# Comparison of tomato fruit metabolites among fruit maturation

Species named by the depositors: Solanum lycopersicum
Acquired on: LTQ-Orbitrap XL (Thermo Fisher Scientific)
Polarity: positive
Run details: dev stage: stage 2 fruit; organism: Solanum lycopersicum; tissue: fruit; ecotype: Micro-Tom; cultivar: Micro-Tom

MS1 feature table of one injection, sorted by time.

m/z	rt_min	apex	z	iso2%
198.348	0.74	4.9e4	-	-
577.999	0.76	4.8e4	-	-
203.223	0.78	3.5e5	-	-
336.949	0.78	2.1e5	-	-
234.181	0.78	1.5e5	-	-
429.240	0.78	9.2e4	-	-
225.052	0.78	4.1e4	-	-
577.704	0.81	4.4e4	-	-
380.950	0.83	3.0e5	-	-
249.046	0.83	3.0e5	-	-
171.017	0.83	2.0e5	-	-
143.050	0.83	1.3e5	-	-
122.537	0.83	9.9e4	-	-
577.658	0.83	5.7e4	-	-
249.037	0.85	3.7e5	-	-
265.112	0.85	2.1e5	-	-
544.135	0.85	1.7e5	-	-
266.160	0.85	1.6e5	-	-
465.041	0.85	1.5e5	-	-
246.181	0.85	8.4e4	-	-
545.131	0.85	6.1e4	-	-
183.050	0.85	5.3e4	-	-
258.110	0.87	2.6e5	-	-
354.108	0.87	2.6e5	-	-
323.074	0.87	2.1e5	-	-
201.016	0.87	1.5e5	-	-
322.150	0.87	1.5e5	-	-
179.129	0.87	1.1e5	-	-
284.134	0.87	1.1e5	-	-
105.068	0.87	8.8e4	-	-
142.086	0.87	7.7e4	-	-
577.569	0.87	4.7e4	-	-
577.757	0.87	4.4e4	-	-
156.077	0.89	3.1e5	-	-
489.193	0.89	3.0e5	-	-
818.277	0.89	2.5e5	1	-
129.066	0.89	1.7e5	-	-
293.063	0.89	1.5e5	-	-
432.171	0.89	1.3e5	-	-
546.597	0.89	1.2e5	1	-
631.148	0.89	1.1e5	-	-
518.208	0.89	9.0e4	-	-
263.016	0.89	7.6e4	-	-
462.182	0.89	7.6e4	-	-
577.587	0.89	5.5e4	-	-
248.113	0.89	4.8e4	-	-
427.027	0.89	4.5e4	-	-
191.103	0.91	3.2e5	-	-
187.108	0.91	2.8e5	-	-
351.069	0.91	2.3e5	-	-
260.053	0.91	2.2e5	-	-
174.113	0.91	1.8e5	-	-
146.081	0.91	1.8e5	-	-
232.129	0.91	1.7e5	-	-
276.119	0.91	1.7e5	-	-
114.091	0.91	1.7e5	-	-
123.055	0.91	1.5e5	-	-
144.066	0.91	1.4e5	-	-
337.089	0.91	1.3e5	-	-
307.043	0.91	1.2e5	-	-
176.103	0.91	7.6e4	-	-
101.071	0.91	6.7e4	-	-
100.076	0.91	6.4e4	-	-
609.191	0.91	5.5e4	-	-
457.000	0.91	4.0e4	-	-
271.081	0.91	3.9e4	-	-
162.076	0.93	3.1e5	-	-
136.076	0.93	3.1e5	-	-
101.060	0.93	2.7e5	-	-
119.016	0.93	2.4e5	-	-
222.097	0.93	2.4e5	-	-
238.092	0.93	2.2e5	-	-
175.108	0.93	2.1e5	-	-
218.102	0.93	1.9e5	-	-
690.187	0.93	1.8e5	-	-
335.064	0.93	1.8e5	-	-
310.113	0.93	1.8e5	-	-
170.081	0.93	1.7e5	-	-
206.102	0.93	1.6e5	-	-
475.177	0.93	1.6e5	-	-
144.102	0.93	1.6e5	-	-
305.063	0.93	1.5e5	-	-
364.065	0.93	1.5e5	-	-
330.118	0.93	1.4e5	-	-
263.087	0.93	1.4e5	-	-
703.170	0.93	1.4e5	-	-
188.092	0.93	1.4e5	-	-
122.027	0.93	1.4e5	-	-
241.155	0.93	1.4e5	-	-
230.977	0.93	1.3e5	-	-
325.043	0.93	1.2e5	-	-
1032.303	0.93	1.1e5	-	-
309.088	0.93	1.1e5	-	-
128.071	0.93	1.1e5	-	-
158.081	0.93	1.1e5	-	-
513.121	0.93	1.1e5	-	-
728.142	0.93	1.1e5	-	-
1044.383	0.93	9.6e4	-	-
324.049	0.93	9.1e4	-	-
577.674	0.93	8.5e4	-	-
